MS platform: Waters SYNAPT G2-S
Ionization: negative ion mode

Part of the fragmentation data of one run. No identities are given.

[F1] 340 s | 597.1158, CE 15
mz,height
75.011,5
85.029,7
95.014,10
114.944,5
225.114,12
262.120,6
286.117,7
307.073,11
350.091,6
351.818,8
353.095,6
363.265,9
396.854,7
404.846,7
416.925,13
421.240,6
448.139,7
461.140,100
462.144,31
464.153,6
513.085,6
597.118,7

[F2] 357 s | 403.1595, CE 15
mz,height
113.025,93
127.115,44
143.052,35
157.088,64
175.043,69
183.140,37
197.080,45
199.041,47
222.118,40
224.872,37
226.116,59
227.132,62
231.160,55
233.056,38
246.896,41
271.102,38
299.078,40
323.052,100
324.051,38
325.826,40
334.164,48
403.157,71

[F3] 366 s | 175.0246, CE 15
mz,height
61.277,48
156.947,100

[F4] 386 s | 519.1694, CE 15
mz,height
85.029,41
113.021,13
113.025,10
157.016,11
163.076,17
169.127,11
175.025,10
193.034,33
195.101,11
233.153,22
239.251,12
259.125,12
299.120,18
342.224,10
343.223,10
351.056,100
352.057,36
447.722,10
464.302,14
481.243,13
482.251,17
519.171,33

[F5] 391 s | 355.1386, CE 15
mz,height
99.008,11
124.009,19
146.038,11
159.044,33
161.102,13
162.105,12
164.082,50
179.232,10
180.071,12
181.124,10
182.119,10
207.030,16
216.073,32
241.013,16
247.100,13
272.129,100
273.130,31
274.133,29
276.162,54
284.089,16
288.083,22
331.169,12

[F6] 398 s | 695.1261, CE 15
mz,height
71.014,7
149.096,21
183.069,7
185.120,5
202.878,6
206.983,11
229.053,100
249.114,14
272.126,15
272.132,5
295.121,5
329.002,15
344.051,7
352.090,14
375.141,5
425.161,6
455.187,5
519.338,6
575.106,8
626.359,6
627.357,5
649.294,5

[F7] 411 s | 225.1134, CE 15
mz,height
79.957,8
81.033,10
96.960,15
135.079,34
137.095,44
140.052,6
149.096,13
163.110,9
165.085,5
165.128,100
166.128,6
166.131,17
183.140,21

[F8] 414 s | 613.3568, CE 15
mz,height
407.281,1
595.347,1
613.357,100

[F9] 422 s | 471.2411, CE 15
mz,height
85.031,26
96.959,39
113.023,21
114.027,17
114.918,16
125.099,16
129.022,26
142.132,16
185.055,19
185.120,18
253.219,15
295.191,23
299.189,17
307.223,21
321.152,15
385.118,18
405.243,15
414.959,20
425.101,19
427.103,20
471.236,75
471.245,100

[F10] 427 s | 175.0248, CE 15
mz,height
50.580,23
97.062,17
102.970,100

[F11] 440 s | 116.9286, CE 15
mz,height
83.932,67
99.926,42
100.132,42
101.078,67
116.929,100

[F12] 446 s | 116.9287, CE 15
mz,height
96.095,8
99.927,100
101.924,15
101.930,16
116.928,26

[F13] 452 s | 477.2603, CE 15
mz,height
162.906,19
175.026,24
197.006,16
223.170,73
227.852,20
253.083,18
275.171,24
284.198,36
286.221,24
303.161,56
305.222,18
332.029,19
395.202,34
397.168,19
398.165,24
419.201,22
432.304,33
433.320,36
434.250,25
435.193,24
477.254,100
477.267,56

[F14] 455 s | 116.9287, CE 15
mz,height
76.147,11
99.926,100
116.930,56

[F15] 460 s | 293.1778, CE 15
mz,height
80.966,7
96.959,26
96.964,5
98.966,5
143.897,4
148.050,14
148.054,30
173.989,9
177.089,11
177.093,18
177.127,5
178.086,6
183.011,5
205.118,5
205.126,21
209.120,8
220.144,46
221.154,49
222.158,14
235.166,6
236.107,32
293.180,100

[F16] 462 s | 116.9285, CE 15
mz,height
99.926,100
100.058,16
100.926,25
116.930,76

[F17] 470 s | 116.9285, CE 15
mz,height
67.960,22
99.926,100
100.926,11
116.928,57

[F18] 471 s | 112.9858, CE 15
mz,height
99.925,100

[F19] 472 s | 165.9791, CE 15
mz,height
134.005,100
147.895,49
148.898,34
150.898,46
165.982,66

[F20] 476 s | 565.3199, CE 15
mz,height
96.961,12
112.151,10
113.020,15
190.923,16
239.203,16
240.165,10
248.837,16
252.838,11
274.830,16
294.179,12
300.814,10
315.825,10
335.111,100
363.822,16
365.787,23
369.181,20
381.396,15
421.809,11
431.260,20
479.311,33
485.214,12
518.187,11

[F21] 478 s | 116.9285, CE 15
mz,height
79.912,11
99.925,100
100.925,12
101.924,14
116.929,70

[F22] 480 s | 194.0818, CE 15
mz,height
66.997,24
90.082,29
99.927,22
132.907,19
134.920,13
159.891,48
169.066,19
176.895,100
178.891,13
194.079,92

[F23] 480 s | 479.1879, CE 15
mz,height
115.923,65
138.916,63
139.019,100
146.921,48
158.919,74
163.076,37
174.057,39
174.953,48
190.055,35
190.927,48
237.836,57
261.187,41
276.910,91
301.809,33
347.084,91
364.824,63
377.692,54
413.169,33
417.329,33
432.868,50

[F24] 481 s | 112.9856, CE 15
mz,height
86.014,25
91.051,41
99.926,100
102.035,41
106.966,41

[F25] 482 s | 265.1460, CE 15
mz,height
96.960,100
97.003,32
97.114,22
98.956,20
99.927,33
116.904,28
152.895,38
165.977,39
203.185,23
204.834,35
209.142,22
247.170,22
265.146,92

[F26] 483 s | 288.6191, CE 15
mz,height
125.939,100
149.095,52
184.051,69
192.242,66
213.046,69
213.078,100
266.811,59

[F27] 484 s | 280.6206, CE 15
mz,height
146.914,10
167.064,43
198.040,10
208.021,16
215.165,10
239.197,21
241.146,10
246.075,46
251.041,16
267.078,100

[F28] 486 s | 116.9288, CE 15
mz,height
60.053,18
75.036,46
79.071,20
99.926,100
100.926,26
116.928,36

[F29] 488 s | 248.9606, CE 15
mz,height
193.123,85
193.980,100

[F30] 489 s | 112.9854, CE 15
mz,height
56.902,14
70.009,14
97.046,12
99.857,16
99.925,100

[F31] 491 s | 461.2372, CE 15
mz,height
93.974,44
127.886,42
132.905,52
146.940,67
150.916,77
190.924,37
190.928,100
194.907,55
265.827,57
285.764,37
286.209,65
289.217,67
300.810,50
302.834,40
324.126,72
325.185,82
329.193,87
342.876,79
349.039,65
375.775,97
419.241,47
461.233,50

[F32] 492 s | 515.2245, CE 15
mz,height
74.026,100
98.976,65
111.080,97
113.031,49
184.814,41
220.902,49
223.909,76
227.841,46
239.106,54
239.880,51
245.154,65
279.218,43
370.773,49
385.836,65
397.144,81
400.735,41
431.696,51
449.246,57

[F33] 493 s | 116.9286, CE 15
mz,height
50.956,39
64.929,24
81.870,41
99.923,21
99.927,100
100.926,38
116.928,44

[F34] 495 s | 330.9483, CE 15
mz,height
97.037,10
132.996,20
134.003,26
138.909,11
149.939,12
164.972,14
189.092,23
195.140,20
196.947,14
198.941,20
199.135,11
201.092,11
203.863,11
238.835,27
265.141,18
265.151,24
267.003,19
268.980,24
284.091,29
288.266,24
298.120,16
330.949,100

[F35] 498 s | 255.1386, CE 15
mz,height
93.036,60
116.928,37
149.098,38
149.908,100
189.840,51
195.891,42
208.861,69

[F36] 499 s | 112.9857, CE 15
mz,height
99.926,100

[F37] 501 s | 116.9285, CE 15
mz,height
83.037,25
99.926,100
107.877,19
116.927,59

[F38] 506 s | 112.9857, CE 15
mz,height
56.043,20
82.079,21
83.908,18
94.957,16
99.925,100
104.013,20

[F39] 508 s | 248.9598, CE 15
mz,height
111.953,95
116.992,100
161.892,75

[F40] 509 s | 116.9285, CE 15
mz,height
54.980,24
61.974,12
99.926,100
101.926,30

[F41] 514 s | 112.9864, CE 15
mz,height
55.018,24
71.905,16
82.895,11
96.890,16
99.926,100
103.079,14

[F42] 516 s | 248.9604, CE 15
mz,height
82.102,45
96.961,85
123.956,67
126.950,100
213.018,94

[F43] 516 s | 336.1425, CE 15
mz,height
79.955,8
88.041,18
96.960,7
178.858,6
183.014,100
186.934,6
188.106,13
197.025,9
201.936,7
211.042,8
213.018,8
226.219,6
248.214,7
267.095,8
270.208,15
271.225,15
277.214,7
291.191,8
327.771,8
332.730,10

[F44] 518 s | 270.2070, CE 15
mz,height
99.929,55
183.175,69
197.193,69
207.153,86
226.103,100

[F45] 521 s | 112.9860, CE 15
mz,height
54.004,39
84.993,16
94.900,13
99.926,100
100.116,13

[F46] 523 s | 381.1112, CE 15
mz,height
92.028,29
99.926,18
119.051,28
143.974,23
166.826,100
185.064,28
196.865,28
206.893,32
221.051,23
263.301,34
265.050,23
272.302,22
276.751,29
311.350,20
337.232,22
381.116,76

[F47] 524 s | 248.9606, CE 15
mz,height
112.987,78
133.068,100
160.888,56
230.845,81

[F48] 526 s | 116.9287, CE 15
mz,height
52.079,15
56.963,30
65.890,15
88.100,26
99.926,100
100.926,17
101.926,25
116.926,42

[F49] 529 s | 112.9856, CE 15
mz,height
68.970,34
81.996,38
99.927,100
103.138,28

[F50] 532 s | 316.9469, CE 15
mz,height
68.065,100
112.983,26
113.059,16
113.992,27
116.927,20
134.009,28
183.030,21
186.875,22
206.869,31
222.055,18
233.154,45
237.988,28
249.218,21
271.225,18
273.185,18
278.994,18
280.852,26

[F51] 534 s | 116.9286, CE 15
mz,height
66.003,25
83.930,14
92.100,12
99.925,64
116.929,100

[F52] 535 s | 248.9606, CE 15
mz,height
121.030,100
148.053,49
187.226,60
218.116,49

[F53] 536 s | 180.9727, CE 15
mz,height
97.007,26
147.889,26
152.996,100

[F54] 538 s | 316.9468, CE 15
mz,height
112.985,100
112.990,56
114.933,41
116.928,54
133.165,77
150.916,44
168.170,67
202.063,98
209.873,59
274.079,59
302.878,77

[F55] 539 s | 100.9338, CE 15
mz,height
100.937,100

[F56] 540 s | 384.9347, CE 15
mz,height
112.986,41
136.894,98
136.911,33
188.875,28
202.895,33
202.924,71
206.883,28
209.937,33
257.214,41
274.886,24
275.058,24
286.979,52
286.989,100
287.986,43
302.009,27
303.008,40
330.035,62
339.203,61
340.203,25
348.065,25
364.053,36
369.033,31

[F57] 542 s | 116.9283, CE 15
mz,height
53.000,58
80.904,60
95.058,38
99.925,100
114.841,80

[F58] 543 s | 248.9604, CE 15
mz,height
51.002,38
90.068,38
129.976,35
165.974,100
187.819,38
201.001,75
218.084,88
234.106,35

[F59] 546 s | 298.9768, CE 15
mz,height
118.004,4
129.937,4
133.892,4
143.962,5
152.877,3
176.069,4
186.066,4
190.971,4
192.801,7
208.010,7
208.829,6
225.144,6
229.151,5
233.924,3
234.004,4
236.817,3
255.006,5
267.005,23
268.007,8
269.000,7
288.044,6
298.977,100

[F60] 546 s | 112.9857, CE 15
mz,height
83.934,26
99.926,100
100.103,62
100.938,14

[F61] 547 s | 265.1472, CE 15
mz,height
96.955,9
96.960,34
98.938,15
100.910,24
109.916,18
112.987,30
147.043,14
164.034,12
164.039,32
168.146,17
169.019,28
205.935,28
265.144,100

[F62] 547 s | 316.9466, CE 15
mz,height
129.913,73
148.897,97
178.098,57
208.869,100
276.075,80

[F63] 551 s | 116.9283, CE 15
mz,height
90.959,25
99.926,98
100.927,17
101.930,33
116.929,100
